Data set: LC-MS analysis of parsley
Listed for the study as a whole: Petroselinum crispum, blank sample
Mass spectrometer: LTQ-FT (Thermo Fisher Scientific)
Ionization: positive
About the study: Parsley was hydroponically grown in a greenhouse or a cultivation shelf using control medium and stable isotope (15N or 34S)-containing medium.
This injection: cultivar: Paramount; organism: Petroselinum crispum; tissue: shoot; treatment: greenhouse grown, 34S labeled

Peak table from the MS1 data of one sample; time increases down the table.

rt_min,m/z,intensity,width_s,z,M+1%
11.24,795.6154,8.1e4,27,-,-
11.24,711.6533,8.0e4,27,-,-
11.24,668.6742,7.9e4,27,-,-
11.24,610.7192,7.3e4,27,-,-
11.24,585.7115,6.5e4,27,-,-
11.24,778.6424,5.3e4,30,-,-
11.24,754.6330,4.9e4,29,-,-
11.24,836.5975,4.9e4,24,-,-
11.24,862.6036,4.7e4,29,1,25
11.24,703.6668,4.6e4,13,1,53
11.24,745.6477,4.5e4,14,1,44
11.24,526.1733,4.0e4,32,-,-
11.24,649.9740,3.8e4,42,-,-
11.24,612.7171,3.7e4,30,-,-
11.24,922.5559,3.6e4,12,-,-
11.24,963.5386,3.6e4,27,-,-
11.24,702.6677,3.6e4,15,-,-
11.24,619.7049,3.6e4,15,1,39
11.24,661.6858,3.5e4,25,1,51
11.24,671.6713,3.5e4,12,-,-
11.24,881.5758,3.1e4,27,-,-
11.24,1132.4611,3.0e4,29,-,-
11.24,744.6490,3.0e4,17,-,-
11.24,1047.5001,3.0e4,24,-,-
11.24,829.6086,2.9e4,25,1,85
11.24,552.4798,2.5e4,38,-,-
11.24,872.5892,2.5e4,14,1,38
11.24,1005.5189,2.4e4,26,1,92
11.24,1089.4823,2.3e4,15,1,64
11.24,670.1751,2.3e4,21,-,-
11.24,920.5583,2.2e4,15,-,-
11.27,442.7961,6.4e4,30,-,-
11.30,650.0078,3.9e4,15,-,-
11.30,613.8972,3.1e4,10,-,-
11.30,736.6715,2.9e4,10,-,-
11.30,587.6957,2.8e4,10,-,-
11.30,839.5797,2.4e4,8,-,-
11.34,464.7362,1.1e5,10,-,-
11.34,380.7746,1.1e5,10,-,-
11.34,716.6207,1.1e5,10,-,-
11.34,594.7033,9.9e4,10,-,-
11.34,342.8186,9.1e4,10,-,-
11.34,632.6595,7.3e4,10,-,-
11.34,718.6184,7.2e4,10,-,-
11.34,884.5434,5.6e4,10,-,-
11.34,886.5417,5.3e4,11,-,-
11.34,713.6377,5.0e4,10,-,-
11.34,672.6558,4.5e4,13,1,67
11.34,840.5792,4.2e4,15,1,64
11.34,634.6575,3.6e4,10,-,-
11.34,1054.4666,3.6e4,10,-,-
11.34,382.7727,3.5e4,10,-,-
11.34,799.5967,3.1e4,13,-,-
11.34,1138.4264,2.9e4,10,-,-
11.34,1104.9808,2.5e4,11,-,-
11.34,344.8167,2.4e4,10,-,-
11.34,552.5088,2.3e4,13,-,-
11.34,762.6262,2.2e4,8,-,-
11.34,426.7800,2.2e4,8,-,-
11.34,510.7419,2.1e4,10,-,-
11.34,1136.4285,2.1e4,8,-,-
11.37,800.5822,7.9e4,10,1,33
11.37,678.6644,7.6e4,10,-,-
11.37,714.6372,6.4e4,10,1,51
11.37,630.6756,6.4e4,11,1,53
11.37,970.5043,6.0e4,10,-,-
11.37,629.6766,5.6e4,11,-,-
11.37,596.7014,5.0e4,11,-,-
11.37,466.7343,5.0e4,10,-,-
11.37,671.6568,4.4e4,13,-,-
11.37,968.5050,4.4e4,11,-,-
11.37,756.6178,4.2e4,13,1,64
11.37,548.6978,4.2e4,10,-,-
11.37,680.6631,4.1e4,11,-,-
11.37,755.6191,3.5e4,9,-,-
11.37,1052.4655,3.2e4,10,-,-
11.37,588.6944,3.1e4,10,-,-
11.37,883.5574,2.4e4,14,-,-
11.37,804.5779,2.4e4,8,-,-
11.37,1009.4987,2.1e4,11,-,-
11.37,1051.4802,2.1e4,12,-,-
11.40,670.6719,7.1e4,29,-,-
11.40,168.9294,3.9e4,40,-,-
11.40,274.8733,3.3e4,10,-,-
11.40,613.9092,2.9e4,12,-,-
11.40,629.6887,2.3e4,23,-,-
11.43,669.6733,9.8e4,27,-,-
11.43,753.6345,7.6e4,29,-,-
11.43,837.5967,6.9e4,26,1,62
11.43,1046.5007,5.7e4,29,-,-
11.43,752.6354,5.6e4,27,-,-
11.43,208.8835,3.3e4,44,-,-
11.43,586.7101,3.1e4,29,1,50
11.43,1130.4628,2.8e4,24,1,64
11.43,651.7955,2.5e4,12,-,-
11.43,374.8030,2.3e4,20,-,-
11.43,1004.5219,2.3e4,29,-,-
11.43,669.1757,2.1e4,10,-,-
11.43,923.5561,2.1e4,26,-,-
11.46,962.5393,1.0e5,29,-,-
11.46,630.6893,8.2e4,26,-,-
11.46,1048.4992,6.2e4,27,1,38
11.46,462.7664,5.0e4,31,-,-
11.46,208.8841,5.0e4,29,-,-
11.46,921.5571,4.2e4,24,-,-
11.46,168.9301,3.5e4,34,-,-
11.46,378.8050,3.4e4,18,-,-
11.46,542.7190,3.2e4,31,-,-
11.46,801.6858,2.7e4,8,1,75
11.46,710.6314,2.4e4,27,-,-
11.46,294.8435,2.4e4,29,-,-
11.46,875.5596,2.1e4,6,-,-
11.48,786.5850,8.7e4,8,-,-
11.48,546.7280,6.4e4,29,-,-
11.48,954.5087,4.9e4,6,-,-
11.48,663.6603,4.5e4,6,-,-
11.48,620.6598,3.9e4,8,-,-
11.48,872.5446,3.8e4,8,-,-
11.48,790.6007,3.7e4,10,1,67
11.48,665.6572,3.6e4,10,-,-
11.48,833.5803,3.5e4,6,-,-
11.48,690.6020,3.3e4,14,-,-
11.48,747.6206,3.1e4,6,-,-
11.48,832.5823,2.7e4,10,-,-
11.48,581.6954,2.6e4,6,-,-
11.48,705.6393,2.5e4,12,-,-
11.48,526.1689,2.2e4,16,-,-
11.51,532.7028,1.1e5,8,-,-
11.51,702.6236,1.1e5,8,-,-
11.51,448.7413,9.3e4,10,-,-
11.51,534.7005,8.9e4,8,-,-
11.51,700.6260,8.6e4,8,-,-
11.51,870.5468,8.3e4,8,-,-
11.51,784.5873,8.1e4,8,-,-
11.51,364.7798,8.1e4,10,-,-
11.51,622.6778,6.7e4,6,1,51
11.51,868.5489,6.5e4,8,-,-
11.51,450.7391,5.8e4,8,-,-
11.51,189.1590,5.2e4,12,-,-
11.51,280.8184,4.9e4,10,-,-
11.51,664.6583,4.8e4,6,-,-
11.51,706.6398,4.4e4,10,-,-
11.51,736.6566,4.2e4,10,-,-
11.51,613.8866,4.0e4,21,-,-
11.51,366.7772,4.0e4,9,-,-
11.51,707.6382,3.9e4,6,1,65
11.51,748.6206,3.7e4,6,-,-
11.51,952.5107,3.7e4,8,-,-
11.51,1381.1859,3.6e4,12,-,-
11.51,749.6185,3.4e4,6,1,46
11.51,788.5829,3.3e4,8,-,-
11.51,704.6207,3.1e4,8,-,-
11.51,536.6984,2.8e4,7,-,-
11.51,874.5668,2.5e4,18,-,-
11.51,580.6966,2.4e4,8,-,-
11.51,227.1156,2.4e4,10,-,-
11.51,789.2742,2.3e4,21,-,-
11.51,849.9749,2.2e4,12,-,-
11.51,956.5069,2.2e4,6,-,-
11.51,452.7365,2.1e4,7,-,-
11.51,567.8344,2.1e4,14,-,-
11.54,189.1598,8.0e4,16,-,-
11.57,433.8459,7.5e4,7,-,-
11.57,349.8844,6.6e4,7,-,-
11.57,1104.9471,2.6e4,19,-,-
11.57,649.9756,2.2e4,18,-,-
11.60,219.0257,2.2e4,11,-,-
11.63,219.0266,3.6e4,11,-,-
11.66,147.0751,3.1e4,17,-,-
11.66,171.0160,2.9e4,5,-,-
11.69,356.0253,4.9e4,7,-,-
11.69,565.1036,3.8e4,7,-,-
11.69,476.1598,3.0e4,7,-,-
11.72,369.0570,9.4e4,7,-,-
11.72,690.6288,7.4e4,28,-,-
11.72,527.1481,7.4e4,17,-,-
11.72,1104.9838,6.1e4,21,-,-
11.72,368.0980,5.1e4,9,-,-
11.72,789.2858,4.4e4,21,-,-
11.72,1004.5344,3.5e4,28,-,-
11.75,581.5868,1.1e5,30,-,-
11.75,526.1940,1.0e5,17,-,-
11.75,650.0066,1.0e5,28,-,-
11.75,613.8941,8.9e4,26,-,-
11.75,185.0316,8.0e4,11,-,-
11.75,736.6678,7.7e4,30,-,-
11.75,480.4392,6.8e4,19,-,-
11.75,552.5018,6.6e4,30,-,-
11.75,442.0070,5.0e4,26,-,-
11.75,409.2657,4.6e4,17,-,-
11.75,502.2760,3.9e4,26,-,-
11.75,381.0409,3.5e4,9,-,-
11.78,526.1870,9.8e4,11,-,-
11.78,649.9957,9.1e4,11,-,-
11.78,613.8830,7.6e4,9,-,-
11.78,480.4336,6.2e4,39,-,-
11.78,736.6536,6.1e4,10,-,-
11.78,552.4953,5.6e4,23,-,-
11.78,604.2612,5.3e4,10,-,-
11.78,293.1409,4.6e4,17,-,-
11.78,356.4511,3.4e4,32,-,-
11.78,873.4101,3.1e4,10,-,-
11.78,184.0733,2.9e4,16,-,-
11.78,334.8522,2.6e4,37,-,-
11.78,367.1389,2.2e4,10,-,-
11.81,613.9043,9.1e4,20,-,-
11.81,690.6396,8.4e4,6,-,-
11.81,480.4512,8.1e4,11,-,-
11.81,480.4446,6.3e4,32,-,-
11.81,442.0178,5.8e4,19,-,-
11.81,564.1443,4.7e4,16,-,-
11.81,356.4648,3.4e4,20,-,-
11.81,756.8420,3.3e4,10,-,-
11.81,243.1835,2.3e4,12,-,-
11.81,293.1366,2.2e4,10,-,-
11.85,581.6072,8.9e4,16,-,-
11.85,650.0311,8.8e4,14,-,-
11.85,731.3516,5.8e4,10,2,61
11.85,683.3064,5.3e4,12,-,-
11.85,877.4182,5.1e4,10,-,-
11.85,873.0768,4.4e4,8,-,-
11.85,829.0651,4.3e4,8,-,-
11.85,813.2965,3.7e4,16,-,-
11.85,804.3854,3.7e4,10,-,-
11.85,829.8774,3.2e4,8,-,-
11.85,926.4437,3.0e4,8,-,-
11.85,829.3975,3.0e4,8,-,-
11.85,920.8536,2.9e4,19,-,-
11.85,1111.8305,2.5e4,12,-,-
11.85,526.2320,2.5e4,19,-,-
11.88,756.3404,9.7e4,12,-,-
11.88,552.5092,5.9e4,30,-,-
11.88,658.3178,4.2e4,12,2,61
11.88,502.2824,3.5e4,28,-,-
11.88,381.0445,3.4e4,26,-,-
11.88,294.1425,3.2e4,16,-,-
11.88,184.0726,2.5e4,17,-,-
11.88,293.1493,2.2e4,19,-,-
11.91,690.6065,9.5e4,8,-,-
11.91,736.6459,8.4e4,20,-,-
11.91,409.2561,5.8e4,21,-,-
11.91,381.0317,4.4e4,25,-,-
11.91,512.2484,4.2e4,12,-,-
11.91,334.8456,3.0e4,32,-,-
11.91,315.7134,3.0e4,28,-,-
11.91,293.1371,2.1e4,16,-,-
11.95,1105.0161,5.7e4,20,-,-
11.95,480.4566,5.4e4,18,-,-
11.95,462.1808,3.1e4,8,-,-
11.98,526.2004,9.3e4,32,-,-
11.98,503.1714,7.5e4,10,-,-
11.98,850.0049,4.8e4,23,-,-
11.98,1227.7500,3.4e4,26,-,-
11.98,1111.8502,2.0e4,16,-,-
12.01,581.5785,7.6e4,31,-,-
12.01,1381.2084,7.3e4,25,-,-
12.01,613.8865,5.8e4,29,-,-
12.01,356.4585,3.1e4,26,-,-
12.01,381.0373,2.9e4,26,-,-
12.01,305.1339,2.1e4,11,-,-
12.01,315.7213,2.1e4,30,-,-
12.04,491.2075,1.1e5,9,-,-
12.04,690.6189,5.4e4,15,-,-
12.04,849.9846,4.7e4,9,-,-
12.04,442.0015,3.8e4,37,-,-
12.07,295.1132,8.0e4,7,-,-
12.07,504.1549,7.0e4,9,-,-
12.07,388.1444,6.7e4,9,-,-
12.07,418.1549,4.4e4,7,-,-
12.07,134.0805,2.2e4,9,-,-
12.07,356.4534,2.1e4,16,-,-
12.10,1381.1737,6.4e4,11,-,-
12.10,441.9949,6.1e4,28,-,-
12.10,543.1311,5.6e4,11,-,-
12.10,666.2076,3.6e4,9,-,-
12.10,358.1337,2.7e4,14,-,-
12.10,356.4458,2.3e4,10,-,-
12.13,581.5723,7.4e4,23,-,-
12.13,183.0854,4.2e4,5,-,-
12.13,849.9713,3.5e4,10,-,-
12.13,219.0260,2.7e4,8,-,-
12.16,526.1724,3.2e4,16,-,-
12.16,622.2179,2.1e4,10,-,-
12.18,418.0763,2.1e4,18,-,-
12.21,520.1864,3.4e4,15,-,-
12.24,366.1681,8.9e4,7,1,23
12.24,309.1289,3.7e4,12,-,-
12.24,1004.5200,2.7e4,21,-,-
12.24,302.1439,2.2e4,9,-,-
12.27,650.0091,3.6e4,16,-,-
12.27,690.6354,3.5e4,9,-,-
12.27,480.4494,3.4e4,13,-,-
12.30,526.1964,5.6e4,9,-,-
12.30,242.1232,4.9e4,7,-,-
12.30,789.2796,2.1e4,14,-,-
12.34,413.1049,2.8e4,12,-,-
12.37,200.1120,5.5e4,14,-,-
12.37,552.4844,4.4e4,12,-,-
12.37,281.0626,3.2e4,15,-,-
12.37,266.1231,2.9e4,16,-,-
12.37,363.1492,2.5e4,17,-,-
12.40,581.5614,7.9e4,12,-,-
12.40,649.9784,7.3e4,12,-,-
12.40,200.1128,6.7e4,17,-,-
12.40,690.5928,4.3e4,20,-,-
12.40,441.9880,3.4e4,14,-,-
12.44,725.2103,1.0e5,23,1,32
12.44,526.1722,6.1e4,8,-,-
12.44,706.2962,6.0e4,12,1,25
12.44,581.5492,5.0e4,8,-,-
12.44,545.1474,4.9e4,17,-,-
12.44,343.1230,4.5e4,8,-,-
12.44,480.4199,4.5e4,20,-,-
12.44,184.0890,4.2e4,16,-,-
12.44,649.9612,4.1e4,18,-,-
12.44,281.0630,2.9e4,17,-,-
12.44,381.0243,2.2e4,10,-,-
12.44,581.5320,2.1e4,16,-,-
12.44,654.2439,2.1e4,6,-,-
12.47,704.2812,5.0e4,21,1,29
12.47,524.2180,2.2e4,10,1,29
12.50,866.3342,9.5e4,21,1,41
12.50,669.2441,8.4e4,17,1,30
12.50,200.1129,5.4e4,10,-,-
12.50,204.0864,4.0e4,19,-,-
12.50,204.0857,2.9e4,18,-,-
12.50,249.0368,2.2e4,15,-,-
12.54,649.2180,1.1e5,13,1,28
12.54,221.0422,1.0e5,13,-,-
12.54,505.1760,9.5e4,15,1,16
12.54,864.3180,8.8e4,17,1,26
12.54,581.5728,7.7e4,11,-,-
12.54,723.1946,6.9e4,17,-,-
12.54,219.0264,6.7e4,15,-,-
12.54,649.9908,6.6e4,15,-,-
12.54,343.1232,6.1e4,13,-,-
12.54,613.8817,5.7e4,13,-,-
12.54,480.4346,5.3e4,12,-,-
12.54,690.6140,5.0e4,11,-,-
12.54,705.1843,3.6e4,13,-,-
12.54,849.9807,3.3e4,11,-,-
12.54,386.1653,3.2e4,15,-,-
12.54,441.9991,3.0e4,15,-,-
12.54,684.2550,2.9e4,15,1,46
12.54,409.2599,2.9e4,10,-,-
12.54,638.2131,2.9e4,15,-,-
12.54,789.2699,2.5e4,9,-,-
12.54,381.0355,2.5e4,10,-,-
12.54,522.1919,2.2e4,17,-,-
12.54,177.0612,2.0e4,15,-,-
12.54,198.0972,2.0e4,9,-,-
12.57,1026.3708,9.0e4,11,1,46
12.57,487.1654,5.6e4,13,1,19
12.57,219.0256,4.0e4,9,-,-
12.57,702.2662,4.0e4,15,-,-
12.60,526.2053,8.6e4,13,-,-
12.60,526.2146,4.0e4,7,-,-
12.60,480.4472,3.4e4,9,-,-
12.60,277.0318,2.9e4,17,-,-
12.60,651.2448,2.9e4,19,-,-
12.60,480.4565,2.6e4,9,-,-
12.60,385.0927,2.6e4,27,-,-
12.60,409.2731,2.2e4,11,-,-
12.63,681.2300,8.4e4,15,1,23
12.63,857.2525,5.9e4,13,1,31
12.63,249.0370,2.4e4,9,-,-
12.63,477.1807,2.3e4,13,-,-
12.66,659.2600,1.1e5,11,1,25
12.66,315.1284,8.8e4,15,1,14
12.66,629.2494,6.0e4,11,1,24
12.66,462.1813,4.1e4,19,-,-
12.66,639.2337,3.3e4,11,-,-
12.66,836.3227,2.6e4,13,1,32
12.66,441.1000,2.3e4,15,-,-
12.69,332.1549,7.7e4,13,-,-
12.69,581.5871,5.1e4,17,-,-
12.69,526.1963,4.7e4,13,-,-
12.69,521.1933,3.8e4,13,-,-
12.69,552.5062,3.4e4,9,-,-
12.69,690.6279,3.3e4,36,-,-
12.69,697.2153,3.0e4,11,-,-
12.69,674.2709,2.6e4,15,-,-
12.69,789.2888,2.1e4,13,-,-
12.72,650.0070,4.6e4,11,-,-
12.72,695.1998,4.0e4,17,-,-
12.72,581.5885,3.6e4,24,-,-
12.72,736.6717,3.0e4,9,-,-
12.72,850.0013,2.2e4,15,-,-
12.72,409.2676,2.1e4,13,-,-
12.75,1189.4318,2.9e4,13,1,46
12.78,505.2235,3.1e4,9,-,-
12.78,475.2129,2.7e4,9,-,-
12.81,351.0685,9.9e4,9,-,-
12.81,473.1971,4.3e4,9,-,-
12.81,665.2605,3.5e4,11,1,36
12.85,330.1392,6.0e4,11,1,11
12.85,693.1839,5.8e4,9,1,29
12.85,323.0736,3.9e4,13,-,-
12.85,665.1893,2.2e4,11,-,-
12.88,503.2080,1.1e5,9,1,18
